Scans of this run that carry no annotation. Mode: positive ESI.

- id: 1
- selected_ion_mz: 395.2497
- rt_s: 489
m/z | intensity
---: | ---:
105.0688 | 7.9
128.0700 | 100.0
129.0730 | 11.2
130.0857 | 15.9
149.0220 | 8.0
179.1067 | 11.5
211.0740 | 13.1
225.1290 | 6.4
253.1243 | 7.0
266.1687 | 6.2
268.1902 | 10.2
270.1485 | 6.4
283.1685 | 7.3
284.1511 | 9.9
285.1587 | 9.7
353.2219 | 23.1
354.2267 | 9.9
395.2540 | 7.8
END

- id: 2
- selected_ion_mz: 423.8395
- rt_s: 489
m/z | intensity
---: | ---:
100.0742 | 5.1
114.0905 | 100.0
115.0944 | 4.8
142.0859 | 60.3
185.1649 | 37.3
196.1695 | 4.9
213.1598 | 27.3
214.1627 | 4.7
238.2175 | 10.2
250.2171 | 4.4
267.2436 | 5.7
292.2640 | 4.7
309.2899 | 16.1
326.2439 | 26.2
327.2473 | 5.7
366.3118 | 9.7
408.3580 | 37.2
409.3607 | 11.2
END

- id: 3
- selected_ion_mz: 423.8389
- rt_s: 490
m/z | intensity
---: | ---:
114.0904 | 35.7
142.0854 | 57.2
185.1648 | 34.4
196.1327 | 4.1
213.1594 | 46.9
214.1627 | 6.0
309.2898 | 14.4
317.7663 | 13.0
318.2676 | 5.7
326.2437 | 100.0
327.2465 | 16.7
366.3123 | 4.2
408.3579 | 32.2
409.3609 | 8.3
423.8434 | 25.2
END

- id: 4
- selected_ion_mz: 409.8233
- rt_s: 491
m/z | intensity
---: | ---:
100.0750 | 5.1
114.0903 | 24.5
142.0861 | 48.2
143.0886 | 7.1
185.1649 | 29.8
200.1637 | 5.7
213.1589 | 44.0
214.1626 | 10.3
281.2592 | 20.1
303.7487 | 7.8
326.2434 | 100.0
327.2483 | 14.8
360.2549 | 5.5
380.3265 | 35.4
381.3322 | 10.1
394.3434 | 5.1
406.2606 | 12.1
409.8274 | 23.5
END

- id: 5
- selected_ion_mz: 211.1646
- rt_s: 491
m/z | intensity
---: | ---:
95.0483 | 16.5
95.0845 | 19.1
97.0272 | 16.1
97.0637 | 12.4
98.0597 | 14.7
99.0425 | 28.2
107.0846 | 25.0
109.0989 | 20.6
111.0432 | 100.0
111.0793 | 17.4
113.0583 | 48.2
114.0905 | 12.3
121.0637 | 20.7
125.0595 | 16.3
127.0761 | 17.5
195.1377 | 95.8
196.1411 | 12.0
209.1533 | 16.8
END

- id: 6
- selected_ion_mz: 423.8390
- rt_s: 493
m/z | intensity
---: | ---:
114.0906 | 24.8
142.0857 | 41.1
185.1648 | 35.8
213.1598 | 40.3
214.1631 | 7.2
309.2891 | 9.2
317.7670 | 12.4
326.2435 | 100.0
327.2469 | 17.5
408.3578 | 25.2
409.3603 | 8.0
423.8431 | 29.2
END

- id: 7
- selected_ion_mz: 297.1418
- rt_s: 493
m/z | intensity
---: | ---:
105.0708 | 26.7
112.0851 | 35.4
115.0551 | 39.0
118.0643 | 29.7
145.0945 | 21.0
156.9740 | 24.6
162.1130 | 25.6
166.0307 | 20.0
178.0752 | 21.0
191.0833 | 35.4
192.0930 | 30.8
198.9673 | 24.1
199.1389 | 19.5
203.0868 | 21.0
205.1022 | 27.2
211.1698 | 28.2
220.0885 | 46.1
297.1451 | 100.0
END

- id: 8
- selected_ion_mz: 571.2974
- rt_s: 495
m/z | intensity
---: | ---:
114.0546 | 6.3
128.0727 | 7.5
129.1010 | 9.5
136.0615 | 6.5
142.0472 | 6.3
146.0240 | 6.9
176.0741 | 7.8
179.0371 | 6.8
179.0878 | 9.1
237.0601 | 7.5
297.1458 | 100.0
298.1502 | 33.3
315.1557 | 6.5
365.1790 | 5.7
386.6677 | 5.7
416.1565 | 5.7
433.0883 | 7.9
481.7624 | 5.7
END

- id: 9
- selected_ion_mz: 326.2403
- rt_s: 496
m/z | intensity
---: | ---:
116.9667 | 81.1
118.9826 | 32.9
125.0261 | 63.4
134.9777 | 68.3
138.1300 | 28.7
143.0378 | 29.3
152.1457 | 23.8
152.9464 | 51.2
160.0744 | 37.8
193.0989 | 36.0
212.1085 | 25.6
220.0891 | 26.8
228.1369 | 24.4
245.1060 | 25.6
246.9402 | 26.8
288.1586 | 100.0
289.1625 | 37.2
308.1659 | 24.4
END

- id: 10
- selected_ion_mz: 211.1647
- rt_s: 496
m/z | intensity
---: | ---:
95.0476 | 15.0
95.0845 | 27.9
97.0272 | 25.5
97.0635 | 7.6
99.0430 | 100.0
107.0485 | 10.9
107.0843 | 12.2
109.0635 | 13.4
109.1001 | 13.8
111.0432 | 65.2
113.0590 | 35.1
123.0799 | 21.3
125.0590 | 12.5
126.0657 | 7.9
127.0748 | 16.4
139.0748 | 13.2
195.1384 | 25.2
209.1540 | 12.0
END

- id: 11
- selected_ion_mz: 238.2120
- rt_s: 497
m/z | intensity
---: | ---:
95.0854 | 11.2
96.0785 | 19.4
110.0593 | 90.2
110.0950 | 14.7
111.0618 | 23.8
112.0737 | 25.3
121.0650 | 15.4
121.1000 | 14.6
124.0755 | 14.1
124.1111 | 14.6
138.0900 | 34.1
139.0939 | 11.2
152.1062 | 43.8
153.1112 | 12.8
196.1686 | 41.8
208.1719 | 25.4
222.1851 | 100.0
236.2014 | 11.0
END

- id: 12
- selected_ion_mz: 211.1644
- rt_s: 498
m/z | intensity
---: | ---:
95.0476 | 19.1
95.0843 | 29.8
97.0272 | 27.3
97.0635 | 13.3
99.0429 | 100.0
107.0479 | 26.7
107.0845 | 13.7
109.0638 | 13.1
109.1002 | 16.3
111.0428 | 71.1
113.0590 | 35.6
121.0638 | 11.4
123.0804 | 24.6
125.0584 | 23.6
127.0743 | 14.8
137.0952 | 12.1
139.0739 | 15.7
195.1371 | 30.9
END

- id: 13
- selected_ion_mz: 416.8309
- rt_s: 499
m/z | intensity
---: | ---:
114.0900 | 27.5
142.0854 | 46.8
143.0891 | 8.6
149.0220 | 12.8
185.1647 | 31.8
213.1602 | 33.4
295.2731 | 34.4
303.1040 | 8.5
310.7593 | 11.0
326.2435 | 100.0
327.2466 | 19.2
344.1317 | 15.6
372.1262 | 9.9
374.2702 | 10.6
390.1368 | 26.0
394.3428 | 61.5
395.3459 | 19.2
416.8357 | 13.7
END

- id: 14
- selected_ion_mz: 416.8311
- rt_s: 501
m/z | intensity
---: | ---:
114.0907 | 28.0
119.0844 | 5.2
142.0859 | 37.0
149.0227 | 7.6
185.1646 | 31.1
186.1680 | 5.0
213.1596 | 34.5
214.1611 | 6.3
295.2730 | 22.8
296.2775 | 5.3
310.7574 | 8.4
326.2429 | 100.0
327.2462 | 22.4
374.2704 | 5.7
390.1372 | 9.1
394.3423 | 54.8
395.3473 | 11.2
416.8344 | 19.5
END

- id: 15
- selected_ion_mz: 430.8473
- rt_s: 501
m/z | intensity
---: | ---:
114.0899 | 31.5
130.0486 | 12.0
142.0854 | 39.9
185.1646 | 36.2
186.1666 | 5.2
213.1597 | 36.3
214.1623 | 5.5
323.3047 | 13.1
324.7739 | 9.6
326.2436 | 100.0
327.2461 | 19.2
340.2580 | 5.3
344.1305 | 5.2
386.1418 | 5.8
390.1348 | 6.6
422.3731 | 46.2
423.3783 | 10.6
430.8519 | 12.6
END

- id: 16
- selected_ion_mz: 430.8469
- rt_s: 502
m/z | intensity
---: | ---:
114.0907 | 24.6
130.0486 | 4.3
142.0856 | 33.3
185.1647 | 28.5
186.1689 | 4.0
196.1332 | 4.5
213.1594 | 39.6
214.1619 | 5.4
323.3048 | 15.3
324.7744 | 10.4
325.2755 | 4.1
326.2437 | 100.0
327.2473 | 17.0
422.3732 | 43.7
423.3760 | 12.6
430.8503 | 12.6
END

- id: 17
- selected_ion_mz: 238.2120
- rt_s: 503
m/z | intensity
---: | ---:
95.0848 | 15.3
96.0430 | 4.8
96.0797 | 6.8
110.0590 | 72.5
111.0650 | 6.0
112.0743 | 13.5
121.0638 | 6.6
124.0746 | 16.1
126.0904 | 7.7
138.0906 | 37.1
152.1068 | 24.9
153.1130 | 5.5
196.1695 | 37.0
197.1720 | 5.0
208.1695 | 20.0
222.1849 | 100.0
223.1882 | 14.4
236.2001 | 18.1
END

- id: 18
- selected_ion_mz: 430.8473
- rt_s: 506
m/z | intensity
---: | ---:
114.0910 | 14.7
142.0860 | 34.9
185.1649 | 27.2
213.1598 | 34.9
214.1637 | 5.2
227.1756 | 4.1
323.3054 | 10.9
324.7745 | 10.6
325.2762 | 4.4
326.2434 | 100.0
327.2460 | 18.8
422.3734 | 37.2
423.3760 | 12.7
430.8516 | 13.3
END

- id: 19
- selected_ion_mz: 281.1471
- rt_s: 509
m/z | intensity
---: | ---:
142.0410 | 5.1
155.0594 | 4.1
165.0691 | 4.3
191.0852 | 48.2
192.0929 | 90.4
193.0960 | 19.8
202.0792 | 16.7
203.0849 | 30.7
204.0936 | 12.4
205.1004 | 11.2
219.0798 | 6.5
220.0883 | 100.0
221.0917 | 18.8
231.0801 | 9.0
235.1129 | 7.8
268.2636 | 7.4
END

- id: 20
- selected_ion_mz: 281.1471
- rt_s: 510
m/z | intensity
---: | ---:
105.0326 | 5.0
114.0457 | 4.3
115.0526 | 7.4
142.0420 | 5.6
190.0784 | 4.9
191.0857 | 57.3
192.0927 | 99.1
193.0958 | 10.9
202.0770 | 17.3
203.0849 | 32.3
204.0918 | 18.7
205.1011 | 15.5
219.0812 | 5.1
220.0881 | 100.0
221.0920 | 13.5
231.0827 | 5.2
235.1129 | 6.3
268.2637 | 4.6
END

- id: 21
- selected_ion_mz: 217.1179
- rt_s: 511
m/z | intensity
---: | ---:
95.0471 | 23.7
105.0514 | 20.1
105.0687 | 48.5
111.0448 | 24.9
115.0566 | 26.6
116.0618 | 20.1
117.0691 | 65.1
128.0604 | 60.4
129.0695 | 79.3
131.0864 | 75.7
135.0773 | 23.7
152.0631 | 21.9
155.0858 | 75.7
159.0794 | 77.0
165.0721 | 60.4
181.0998 | 20.1
191.0851 | 100.0
192.0891 | 60.4
END

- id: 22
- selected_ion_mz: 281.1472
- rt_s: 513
m/z | intensity
---: | ---:
115.0544 | 4.7
155.0589 | 4.9
178.0767 | 4.3
190.0769 | 6.9
191.0854 | 48.8
192.0929 | 87.2
193.0961 | 13.1
202.0779 | 17.9
203.0852 | 21.4
204.0914 | 10.2
205.1005 | 13.8
219.0796 | 6.2
220.0879 | 100.0
221.0911 | 10.6
235.1105 | 6.8
END

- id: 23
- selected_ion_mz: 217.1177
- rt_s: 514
m/z | intensity
---: | ---:
105.0705 | 26.8
111.0432 | 69.1
114.0451 | 18.6
115.0520 | 55.0
117.0699 | 78.2
118.0707 | 17.7
128.0617 | 33.2
129.0683 | 68.7
131.0482 | 21.8
131.0853 | 77.7
137.0573 | 21.8
155.0854 | 42.7
159.0809 | 76.8
173.0947 | 23.2
190.0790 | 18.6
191.0860 | 93.2
193.0966 | 25.5
217.1216 | 100.0
END

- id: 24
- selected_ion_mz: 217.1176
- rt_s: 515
m/z | intensity
---: | ---:
95.0480 | 63.4
103.0531 | 40.0
111.0429 | 75.9
115.0509 | 46.9
117.0693 | 79.3
128.0589 | 52.4
129.0689 | 59.3
130.0741 | 32.4
131.0839 | 48.3
137.0604 | 29.0
151.0750 | 32.4
155.0850 | 96.5
156.0880 | 31.7
159.0804 | 89.6
165.0709 | 33.1
167.1089 | 36.5
191.0825 | 100.0
192.0911 | 37.2
END

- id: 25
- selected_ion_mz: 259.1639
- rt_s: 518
m/z | intensity
---: | ---:
95.0480 | 20.7
95.0843 | 32.5
97.0636 | 17.0
105.0688 | 54.9
111.0430 | 76.1
113.0586 | 43.5
115.0534 | 25.3
117.0690 | 89.6
129.0691 | 49.7
131.0848 | 56.2
141.0693 | 19.7
143.0849 | 29.8
155.0850 | 35.1
159.0804 | 58.0
217.1219 | 100.0
218.1257 | 13.0
243.1378 | 40.9
257.1534 | 13.5
END

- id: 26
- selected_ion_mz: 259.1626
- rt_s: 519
m/z | intensity
---: | ---:
95.0479 | 23.2
95.0844 | 35.6
97.0636 | 21.0
105.0688 | 61.2
111.0430 | 87.4
113.0586 | 49.4
115.0533 | 28.7
117.0689 | 98.9
125.0587 | 16.0
129.0690 | 55.5
131.0847 | 64.5
141.0692 | 23.3
143.0849 | 29.1
155.0849 | 39.0
159.0803 | 63.4
217.1219 | 100.0
243.1376 | 45.0
257.1530 | 14.7
END

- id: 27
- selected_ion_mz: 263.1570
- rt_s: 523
m/z | intensity
---: | ---:
95.0480 | 6.5
95.0844 | 10.5
105.0688 | 16.6
111.0431 | 22.7
113.0587 | 13.4
115.0535 | 7.8
117.0689 | 24.4
129.0690 | 13.9
131.0848 | 16.2
141.0694 | 6.5
143.0849 | 7.9
155.0851 | 9.9
159.0803 | 16.7
217.1222 | 23.8
218.1255 | 6.2
243.1377 | 11.7
259.1690 | 100.0
260.1724 | 35.4
END

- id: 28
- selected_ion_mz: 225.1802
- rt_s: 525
m/z | intensity
---: | ---:
95.0481 | 7.8
95.0843 | 18.2
97.0272 | 10.3
97.0636 | 13.1
99.0426 | 12.8
105.0686 | 9.5
107.0841 | 19.3
109.1004 | 10.8
111.0429 | 100.0
113.0586 | 40.7
121.0643 | 7.7
121.1002 | 7.5
123.0795 | 8.0
125.0589 | 19.2
127.0741 | 8.5
209.1534 | 95.4
210.1561 | 13.5
223.1690 | 16.8
END

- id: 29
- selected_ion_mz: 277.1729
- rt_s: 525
m/z | intensity
---: | ---:
105.0326 | 6.0
115.0533 | 8.0
178.0782 | 4.4
191.0860 | 52.1
192.0934 | 100.0
193.0971 | 7.9
202.0758 | 19.3
203.0859 | 21.0
204.0931 | 5.3
205.1008 | 12.0
219.0811 | 6.2
220.0882 | 80.4
221.0897 | 5.5
235.1109 | 8.6
END

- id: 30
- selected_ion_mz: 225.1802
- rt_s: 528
m/z | intensity
---: | ---:
95.0842 | 21.0
97.0272 | 7.8
97.0635 | 15.3
99.0429 | 13.4
105.0688 | 8.0
107.0844 | 21.5
109.0638 | 7.3
109.1002 | 7.3
111.0431 | 100.0
112.0471 | 6.8
113.0586 | 39.4
121.0637 | 8.7
125.0590 | 16.9
127.0743 | 8.1
139.0746 | 6.1
209.1537 | 92.1
210.1570 | 14.5
223.1688 | 20.3
END

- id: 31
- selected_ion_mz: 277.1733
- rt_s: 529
m/z | intensity
---: | ---:
105.0322 | 6.7
115.0559 | 5.1
178.0786 | 6.9
190.0792 | 9.2
191.0853 | 65.7
192.0931 | 100.0
193.0981 | 6.2
197.1270 | 4.2
202.0773 | 30.9
203.0841 | 37.0
204.0939 | 14.9
205.0993 | 7.9
219.0822 | 5.8
220.0881 | 96.7
221.0930 | 11.0
231.0820 | 4.7
235.1143 | 6.4
277.1772 | 20.6
END

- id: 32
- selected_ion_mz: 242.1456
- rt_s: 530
m/z | intensity
---: | ---:
98.0603 | 41.5
105.0695 | 34.7
106.0728 | 22.7
108.0899 | 33.0
109.0609 | 20.5
112.0241 | 30.1
116.0676 | 20.5
117.0558 | 31.2
120.0806 | 100.0
129.0691 | 51.1
130.0694 | 22.7
133.9873 | 22.2
135.1087 | 19.9
150.1044 | 30.1
154.0726 | 29.0
154.0884 | 20.5
202.0820 | 28.4
211.0400 | 20.5
END

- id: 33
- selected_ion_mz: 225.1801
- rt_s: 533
m/z | intensity
---: | ---:
95.0478 | 10.0
95.0842 | 26.8
97.0271 | 11.8
97.0636 | 16.1
99.0427 | 29.1
105.0687 | 7.6
107.0844 | 19.1
109.0635 | 8.3
109.1001 | 10.8
111.0429 | 100.0
113.0586 | 41.9
123.0795 | 10.0
125.0589 | 18.7
127.0747 | 9.9
139.0747 | 10.9
209.1533 | 96.3
210.1571 | 13.7
223.1690 | 21.3
END

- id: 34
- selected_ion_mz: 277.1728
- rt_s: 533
m/z | intensity
---: | ---:
115.0533 | 7.4
155.0596 | 5.0
190.0781 | 6.5
191.0853 | 50.5
192.0923 | 57.6
193.0971 | 4.8
197.1300 | 3.9
202.0769 | 10.5
203.0865 | 20.0
204.0936 | 10.9
205.0998 | 4.5
219.0804 | 4.7
220.0878 | 66.9
221.0924 | 7.0
231.0817 | 4.6
235.1125 | 4.3
274.1893 | 4.9
277.1766 | 100.0
END

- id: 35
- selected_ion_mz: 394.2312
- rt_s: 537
m/z | intensity
---: | ---:
98.0225 | 36.1
116.0362 | 44.9
149.0240 | 100.0
149.0569 | 32.0
161.0965 | 30.6
179.0109 | 28.6
195.0862 | 55.1
213.0561 | 45.6
236.0738 | 33.3
237.0569 | 30.6
239.0681 | 44.2
278.1576 | 34.0
282.0787 | 36.1
283.0639 | 67.3
306.1482 | 40.1
314.0982 | 29.9
320.1296 | 52.4
352.1579 | 38.1
END

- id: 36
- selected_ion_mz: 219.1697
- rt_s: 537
m/z | intensity
---: | ---:
95.0477 | 7.0
95.0848 | 7.8
105.0687 | 6.6
107.0479 | 100.0
109.0636 | 6.0
111.0435 | 59.8
113.0579 | 22.9
121.0638 | 12.3
123.0418 | 11.2
125.0610 | 5.8
134.9563 | 7.5
139.0743 | 6.4
181.1223 | 70.5
182.1257 | 10.3
191.0861 | 15.6
191.1182 | 40.9
192.0919 | 8.4
209.1531 | 43.6
END

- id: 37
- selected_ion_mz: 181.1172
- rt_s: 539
m/z | intensity
---: | ---:
95.0445 | 60.0
97.9689 | 60.0
101.0051 | 92.0
108.0667 | 64.0
109.0629 | 94.0
111.0402 | 84.0
114.0916 | 72.0
115.0516 | 70.0
116.9697 | 100.0
118.0237 | 60.0
121.0744 | 84.0
126.9650 | 74.0
130.0639 | 68.0
133.0535 | 66.0
135.0892 | 66.0
154.0737 | 58.0
154.9842 | 90.0
156.0866 | 64.0
END

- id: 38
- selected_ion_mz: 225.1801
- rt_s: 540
m/z | intensity
---: | ---:
95.0480 | 6.0
95.0845 | 16.1
97.0274 | 7.6
97.0636 | 17.4
107.0478 | 7.7
107.0844 | 17.3
109.0638 | 6.9
109.1002 | 6.4
111.0431 | 93.8
112.0470 | 5.9
113.0586 | 36.1
121.0640 | 8.3
125.0590 | 18.3
127.0745 | 8.8
183.1376 | 7.0
209.1534 | 100.0
210.1570 | 12.9
223.1693 | 18.7
END

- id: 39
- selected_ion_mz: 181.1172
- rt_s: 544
m/z | intensity
---: | ---:
96.0550 | 17.4
96.9360 | 18.1
97.9344 | 23.6
97.9697 | 27.8
101.0026 | 52.8
103.0542 | 20.1
107.0484 | 25.0
108.0816 | 23.6
111.0431 | 100.0
117.0683 | 37.5
118.0712 | 17.4
125.0661 | 22.9
126.9668 | 27.8
135.0874 | 22.9
136.0986 | 20.8
139.0504 | 18.1
154.0643 | 19.4
163.0880 | 27.8
END

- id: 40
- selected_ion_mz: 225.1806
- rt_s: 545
m/z | intensity
---: | ---:
95.0842 | 14.4
97.0273 | 6.4
97.0636 | 15.8
105.0687 | 6.7
107.0481 | 7.4
107.0844 | 18.2
109.1001 | 7.6
111.0431 | 98.5
112.0467 | 6.8
113.0585 | 36.8
121.0638 | 7.4
121.1003 | 6.1
125.0590 | 16.5
127.0742 | 7.7
183.1377 | 8.2
209.1534 | 100.0
210.1566 | 15.5
223.1692 | 16.9
END

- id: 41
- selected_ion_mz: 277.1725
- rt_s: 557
m/z | intensity
---: | ---:
105.0317 | 5.3
115.0541 | 7.0
136.9294 | 10.1
142.0402 | 5.8
178.0779 | 5.4
190.0772 | 8.5
191.0856 | 83.7
192.0929 | 98.1
193.0971 | 11.2
197.1268 | 4.6
202.0782 | 25.2
203.0847 | 24.0
204.0930 | 30.7
205.1004 | 16.7
219.0797 | 8.0
220.0883 | 100.0
221.0911 | 11.2
235.1127 | 8.3
END

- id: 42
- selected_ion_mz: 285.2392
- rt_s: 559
m/z | intensity
---: | ---:
95.0835 | 27.0
105.0304 | 17.9
107.0867 | 8.8
115.0537 | 12.8
115.9536 | 9.1
117.0682 | 10.3
132.0518 | 13.9
191.0843 | 54.5
192.0918 | 100.0
193.0963 | 48.2
202.0785 | 22.3
203.0847 | 39.4
204.0901 | 30.7
206.1065 | 9.7
220.0883 | 84.6
221.0904 | 62.9
221.1098 | 12.8
223.0929 | 9.1
END

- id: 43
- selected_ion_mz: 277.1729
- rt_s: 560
m/z | intensity
---: | ---:
115.0538 | 7.1
136.9314 | 10.1
150.0537 | 7.2
165.0711 | 5.3
178.0763 | 6.6
190.0764 | 8.1
191.0857 | 65.4
192.0934 | 92.7
193.0973 | 12.8
197.1524 | 5.3
202.0775 | 21.2
203.0859 | 21.4
204.0941 | 17.7
205.1017 | 15.7
219.0813 | 16.1
220.0883 | 100.0
221.0912 | 12.1
235.1124 | 8.8
END

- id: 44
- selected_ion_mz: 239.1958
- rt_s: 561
m/z | intensity
---: | ---:
95.0479 | 6.7
95.0843 | 21.4
97.0636 | 16.7
105.0690 | 7.2
107.0844 | 17.8
109.0639 | 7.7
109.1001 | 11.9
111.0431 | 100.0
112.0467 | 6.7
113.0587 | 47.0
121.0641 | 7.6
121.1003 | 10.8
125.0590 | 17.3
127.0746 | 10.7
139.0749 | 7.2
223.1689 | 89.9
224.1723 | 12.5
237.1847 | 19.3
END

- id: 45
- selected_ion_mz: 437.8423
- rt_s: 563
m/z | intensity
---: | ---:
95.0846 | 4.1
98.9831 | 6.5
114.0899 | 5.3
205.1950 | 4.8
223.2043 | 6.6
253.2122 | 5.6
266.2477 | 15.6
292.2614 | 12.5
297.2425 | 100.0
298.2459 | 23.9
303.1204 | 4.8
391.3325 | 7.5
437.8456 | 38.1
END

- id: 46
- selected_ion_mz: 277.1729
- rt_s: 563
m/z | intensity
---: | ---:
115.0529 | 6.3
150.0519 | 5.1
191.0854 | 40.1
192.0929 | 72.1
193.0978 | 5.4
197.1531 | 10.3
202.0768 | 16.6
203.0853 | 14.9
204.0918 | 10.9
205.1006 | 11.7
219.0800 | 7.9
220.0883 | 100.0
221.0921 | 11.3
235.1110 | 4.2
277.1767 | 33.3
END

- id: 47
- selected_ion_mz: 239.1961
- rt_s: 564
m/z | intensity
---: | ---:
95.0480 | 7.4
95.0843 | 23.1
97.0272 | 7.6
97.0636 | 17.5
105.0688 | 7.3
107.0845 | 18.4
109.0637 | 7.1
109.1001 | 11.2
111.0430 | 100.0
113.0587 | 46.0
121.0641 | 6.8
121.1004 | 10.1
125.0589 | 18.6
127.0746 | 9.6
139.0749 | 7.2
223.1689 | 97.2
224.1724 | 13.1
237.1847 | 20.0
END

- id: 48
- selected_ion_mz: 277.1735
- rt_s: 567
m/z | intensity
---: | ---:
95.0849 | 11.4
115.0516 | 9.3
149.0584 | 9.3
178.0788 | 7.6
180.9123 | 7.7
190.0781 | 6.7
191.0851 | 60.1
192.0932 | 100.0
193.0978 | 21.9
197.1540 | 60.7
198.1567 | 7.0
202.0772 | 18.1
203.0840 | 25.2
204.0941 | 14.6
205.1020 | 16.4
219.0813 | 14.1
220.0879 | 99.3
221.0920 | 13.9
END

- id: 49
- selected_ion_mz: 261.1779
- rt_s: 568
m/z | intensity
---: | ---:
105.0674 | 24.0
111.0428 | 21.3
117.0678 | 23.1
129.0699 | 39.1
131.0493 | 16.4
131.0845 | 46.7
138.9464 | 18.2
140.0281 | 16.9
140.9538 | 16.9
143.0710 | 18.7
144.0804 | 21.3
151.0707 | 16.9
155.0829 | 19.1
156.0809 | 37.3
169.0993 | 18.7
192.0933 | 36.5
217.1210 | 100.0
259.1680 | 80.5
END

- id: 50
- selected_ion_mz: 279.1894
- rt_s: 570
m/z | intensity
---: | ---:
105.0326 | 7.0
107.0835 | 4.7
149.0586 | 11.2
155.0588 | 7.5
190.0781 | 6.2
191.0854 | 53.3
192.0937 | 100.0
193.0949 | 7.3
195.1376 | 11.4
197.1522 | 65.2
198.1570 | 10.1
202.0775 | 16.0
203.0846 | 16.9
204.0947 | 12.4
205.1001 | 10.6
219.0796 | 9.8
220.0881 | 85.2
221.0921 | 20.7
END

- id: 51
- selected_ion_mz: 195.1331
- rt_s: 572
m/z | intensity
---: | ---:
95.0483 | 46.2
95.0836 | 38.5
98.0580 | 21.0
105.0668 | 9.2
107.0478 | 14.1
109.1004 | 17.0
111.0434 | 100.0
112.0482 | 13.7
113.0696 | 9.9
116.9653 | 9.4
121.0390 | 12.7
123.0423 | 17.0
124.0522 | 9.4
124.1111 | 17.5
135.0437 | 13.0
154.0732 | 20.5
169.1316 | 12.0
195.1347 | 20.3
END

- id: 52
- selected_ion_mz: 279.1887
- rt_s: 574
m/z | intensity
---: | ---:
105.0328 | 5.8
155.0601 | 7.9
190.0776 | 6.5
191.0851 | 61.4
192.0928 | 100.0
193.0964 | 9.6
197.1532 | 21.1
198.1599 | 4.2
202.0761 | 18.3
203.0839 | 25.3
204.0928 | 17.5
205.1018 | 10.5
219.0785 | 9.5
220.0876 | 95.1
221.0921 | 19.2
231.0786 | 4.0
235.1121 | 4.8
END

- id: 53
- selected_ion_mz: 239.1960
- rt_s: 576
m/z | intensity
---: | ---:
95.0842 | 25.3
97.0271 | 7.9
97.0635 | 15.7
107.0844 | 16.8
109.0637 | 6.1
109.1000 | 8.9
111.0430 | 97.5
112.0468 | 6.7
113.0586 | 42.2
121.0639 | 6.4
121.1003 | 8.8
125.0589 | 16.9
127.0745 | 7.8
139.0747 | 6.5
197.1532 | 8.4
223.1688 | 100.0
224.1723 | 14.1
237.1846 | 18.7
END

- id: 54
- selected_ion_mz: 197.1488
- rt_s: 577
m/z | intensity
---: | ---:
95.0482 | 100.0
95.0844 | 27.9
97.0641 | 29.6
98.0592 | 62.2
99.0455 | 18.7
100.0737 | 23.9
107.0492 | 16.3
109.0993 | 37.8
111.0427 | 81.6
113.0578 | 23.6
119.0836 | 19.2
124.1119 | 17.5
135.0439 | 14.9
154.0715 | 21.8
155.0783 | 13.9
157.0888 | 15.8
166.0937 | 12.5
169.1339 | 14.7
END

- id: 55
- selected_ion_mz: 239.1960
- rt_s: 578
m/z | intensity
---: | ---:
95.0843 | 25.4
97.0273 | 8.6
97.0635 | 16.4
105.0687 | 6.6
107.0844 | 17.5
109.1001 | 9.4
111.0430 | 98.9
112.0468 | 6.5
113.0587 | 40.9
121.0640 | 6.1
121.1003 | 8.9
125.0589 | 18.1
127.0745 | 8.1
139.0747 | 6.6
197.1533 | 9.3
223.1689 | 100.0
224.1723 | 13.8
237.1844 | 19.0
END

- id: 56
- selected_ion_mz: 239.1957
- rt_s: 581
m/z | intensity
---: | ---:
95.0843 | 25.7
97.0272 | 8.3
97.0636 | 16.7
105.0688 | 5.9
107.0844 | 17.2
109.1002 | 9.1
111.0430 | 97.5
112.0469 | 6.6
113.0586 | 41.2
121.0639 | 6.0
121.1003 | 9.1
125.0589 | 17.3
127.0746 | 8.1
139.0748 | 6.7
197.1532 | 9.6
223.1688 | 100.0
224.1722 | 13.9
237.1846 | 19.0
END

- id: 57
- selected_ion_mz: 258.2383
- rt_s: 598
m/z | intensity
---: | ---:
95.0484 | 11.9
102.9250 | 9.5
105.0676 | 17.8
109.1009 | 12.4
111.0423 | 8.1
118.9200 | 25.2
136.9301 | 100.0
143.0869 | 11.2
154.9405 | 23.4
155.0859 | 7.4
157.1003 | 12.8
166.0620 | 7.9
167.0733 | 41.9
192.9577 | 30.5
194.9846 | 7.8
210.9685 | 14.5
217.1216 | 18.1
254.2176 | 31.2
END

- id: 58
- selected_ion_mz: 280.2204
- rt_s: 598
m/z | intensity
---: | ---:
95.0840 | 8.6
105.0332 | 8.5
118.9191 | 9.0
136.9303 | 38.8
190.0774 | 11.1
191.0849 | 50.5
192.0935 | 95.5
193.0980 | 15.2
197.1534 | 30.1
198.1573 | 9.1
202.0776 | 20.9
203.0845 | 35.6
204.0921 | 10.7
205.0982 | 11.5
210.9677 | 9.9
219.0807 | 13.7
220.0879 | 100.0
221.0915 | 25.6
END

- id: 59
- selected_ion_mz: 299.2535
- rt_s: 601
m/z | intensity
---: | ---:
95.0855 | 46.4
105.0676 | 25.0
109.0984 | 16.3
115.0536 | 25.4
131.0844 | 42.7
154.9436 | 14.5
155.0571 | 12.3
159.0817 | 17.4
174.9469 | 14.1
187.1109 | 14.9
191.0844 | 19.2
220.0884 | 51.1
223.1703 | 20.3
225.1840 | 25.0
235.0992 | 12.7
239.1995 | 100.0
240.2047 | 21.4
299.2570 | 38.0
END

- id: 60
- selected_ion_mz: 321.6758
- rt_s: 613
m/z | intensity
---: | ---:
111.0426 | 5.1
224.1716 | 5.7
239.2003 | 58.8
240.2038 | 100.0
241.2073 | 11.3
282.1743 | 4.8
END

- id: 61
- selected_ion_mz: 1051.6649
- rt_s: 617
m/z | intensity
---: | ---:
227.1735 | 6.4
325.2732 | 100.0
326.2777 | 15.6
374.2481 | 8.1
448.2817 | 12.5
466.2908 | 57.9
466.3483 | 7.1
467.2950 | 21.4
471.2956 | 11.2
487.3274 | 6.4
488.2719 | 21.4
489.2778 | 8.5
510.2611 | 10.8
586.3981 | 31.5
587.3995 | 13.5
608.3791 | 21.7
609.3792 | 9.4
630.3578 | 8.5
END

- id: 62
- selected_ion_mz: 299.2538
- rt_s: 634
m/z | intensity
---: | ---:
95.0837 | 100.0
97.0654 | 36.7
97.0986 | 38.0
105.0705 | 38.0
106.9995 | 36.7
107.0846 | 38.0
109.0976 | 73.4
121.0664 | 35.4
121.1010 | 49.4
123.1164 | 41.8
192.0947 | 69.6
192.9221 | 41.8
203.0837 | 60.7
220.0877 | 59.5
226.1887 | 40.5
259.1803 | 44.3
295.2592 | 40.5
297.2369 | 43.0
END

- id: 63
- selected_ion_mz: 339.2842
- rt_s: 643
m/z | intensity
---: | ---:
95.0845 | 54.9
101.9473 | 15.0
107.0839 | 14.5
109.0993 | 19.4
111.0423 | 20.2
111.0792 | 19.4
111.1163 | 22.9
121.0993 | 14.8
139.1098 | 23.8
209.1557 | 16.9
223.1708 | 16.9
265.2476 | 25.4
293.2468 | 100.0
294.2544 | 21.6
319.6786 | 26.8
321.2411 | 73.5
322.2449 | 16.7
328.6858 | 22.1
END

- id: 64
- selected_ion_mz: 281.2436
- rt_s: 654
m/z | intensity
---: | ---:
95.0842 | 6.3
97.0275 | 7.5
111.0433 | 5.3
125.0589 | 5.7
136.9304 | 6.2
149.0223 | 5.9
191.0848 | 21.6
192.0926 | 31.7
193.0960 | 9.4
202.0762 | 5.8
203.0858 | 12.0
204.0927 | 5.9
205.0993 | 4.9
211.1689 | 4.6
220.0884 | 39.9
221.0916 | 10.5
225.1853 | 11.9
281.2468 | 100.0
END

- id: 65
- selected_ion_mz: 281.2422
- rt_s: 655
m/z | intensity
---: | ---:
95.0843 | 29.6
97.0267 | 19.9
99.0430 | 11.1
105.0684 | 11.6
109.0632 | 21.8
111.0437 | 17.0
121.0128 | 20.1
136.9296 | 15.4
191.0851 | 51.7
192.0929 | 77.1
193.0963 | 11.5
202.0777 | 14.6
203.0852 | 25.6
205.1003 | 16.9
211.1685 | 14.4
220.0878 | 100.0
221.0913 | 15.2
225.1848 | 33.4
END

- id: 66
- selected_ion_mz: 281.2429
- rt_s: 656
m/z | intensity
---: | ---:
95.0841 | 33.8
97.0274 | 26.1
107.0843 | 14.1
109.0640 | 25.2
109.1000 | 17.9
111.0431 | 23.1
121.0127 | 15.2
125.0584 | 16.8
191.0854 | 48.6
192.0925 | 92.6
202.0769 | 17.4
203.0839 | 29.5
204.0931 | 16.5
205.1001 | 13.2
211.1691 | 24.3
220.0877 | 100.0
225.1850 | 51.4
239.2003 | 16.3
END

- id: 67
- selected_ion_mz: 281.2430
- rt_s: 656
m/z | intensity
---: | ---:
95.0844 | 7.0
97.0273 | 6.0
97.0637 | 2.2
107.0837 | 2.3
109.0637 | 4.4
111.0428 | 2.2
125.0589 | 3.0
191.0858 | 7.9
192.0928 | 12.2
193.0974 | 2.3
202.0770 | 3.2
203.0856 | 3.4
211.1677 | 4.0
220.0887 | 15.9
221.0913 | 2.3
225.1846 | 9.3
239.2004 | 2.6
281.2470 | 100.0
END

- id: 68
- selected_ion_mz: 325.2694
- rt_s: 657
m/z | intensity
---: | ---:
95.0844 | 100.0
97.0976 | 42.4
98.9824 | 35.4
109.1003 | 62.6
121.0139 | 92.9
134.9785 | 99.0
151.0068 | 36.4
178.0433 | 32.3
186.2218 | 55.6
193.0642 | 32.3
218.1994 | 34.4
219.1071 | 38.4
221.1038 | 47.5
225.1887 | 34.4
239.2039 | 34.4
306.2396 | 57.6
322.2462 | 39.4
325.2713 | 49.5
END

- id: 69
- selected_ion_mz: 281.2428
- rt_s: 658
m/z | intensity
---: | ---:
95.0843 | 6.1
97.0274 | 6.4
99.0424 | 3.4
107.0847 | 2.7
109.0635 | 4.7
111.0434 | 2.9
125.0592 | 3.3
191.0852 | 11.5
192.0929 | 14.7
202.0765 | 2.9
203.0847 | 6.0
204.0913 | 2.6
211.1681 | 4.5
220.0883 | 14.1
221.0912 | 3.2
225.1844 | 12.3
239.2004 | 2.9
281.2470 | 100.0
END

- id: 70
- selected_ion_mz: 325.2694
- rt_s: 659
m/z | intensity
---: | ---:
95.0841 | 14.6
97.0994 | 13.5
121.1006 | 18.2
131.0485 | 6.4
135.1152 | 6.8
148.9562 | 5.9
153.0069 | 6.6
153.1460 | 8.7
169.0328 | 6.2
175.0351 | 9.4
184.2044 | 14.6
186.2209 | 100.0
187.2245 | 10.2
188.0706 | 6.8
221.0630 | 5.5
233.0280 | 6.6
239.2053 | 6.2
325.2717 | 20.3
END

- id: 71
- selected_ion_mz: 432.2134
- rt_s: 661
m/z | intensity
---: | ---:
119.0854 | 8.9
143.1191 | 6.5
149.0233 | 9.9
150.9490 | 8.2
152.9513 | 5.9
152.9699 | 5.6
165.0570 | 5.9
185.1631 | 6.1
199.1419 | 5.8
283.1196 | 5.9
335.1585 | 5.8
351.1319 | 9.1
357.1458 | 5.8
369.1368 | 6.3
370.1113 | 5.8
383.2712 | 7.3
404.2238 | 47.6
432.2169 | 100.0
END

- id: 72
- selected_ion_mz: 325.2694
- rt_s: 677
m/z | intensity
---: | ---:
95.0828 | 23.0
97.0637 | 17.8
109.0995 | 21.6
130.0631 | 24.7
163.1490 | 33.4
171.0820 | 24.4
180.1376 | 64.5
186.2212 | 34.5
187.1117 | 45.7
213.1254 | 31.0
244.0981 | 26.1
259.1204 | 23.3
260.1273 | 66.6
278.2498 | 100.0
279.2518 | 18.5
306.2406 | 54.3
315.1830 | 20.2
325.2740 | 39.4
END

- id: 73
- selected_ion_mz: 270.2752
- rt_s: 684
m/z | intensity
---: | ---:
102.0895 | 30.9
111.0441 | 4.0
113.0582 | 5.9
136.9297 | 6.2
158.1537 | 100.0
159.1557 | 4.6
167.0729 | 4.5
180.0798 | 16.8
251.1976 | 5.4
252.1995 | 5.4
267.2314 | 37.0
268.2349 | 10.1
270.2791 | 79.0
END

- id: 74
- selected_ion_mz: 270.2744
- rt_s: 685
m/z | intensity
---: | ---:
95.0842 | 5.8
102.0903 | 19.5
158.1537 | 100.0
159.1580 | 10.2
167.0717 | 5.3
180.0820 | 9.9
251.1990 | 5.3
267.2307 | 34.3
268.2328 | 8.1
END

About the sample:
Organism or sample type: Photorhabdus or Xenorhabdus
Acquired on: impact
Preparation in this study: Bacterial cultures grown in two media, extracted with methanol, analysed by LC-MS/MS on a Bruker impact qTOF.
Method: Bruker impact qTOF LC-MS/MS
Material: bacterial culture extract
Extract: methanol
Title: PhotoXeno Thai screen
MassIVE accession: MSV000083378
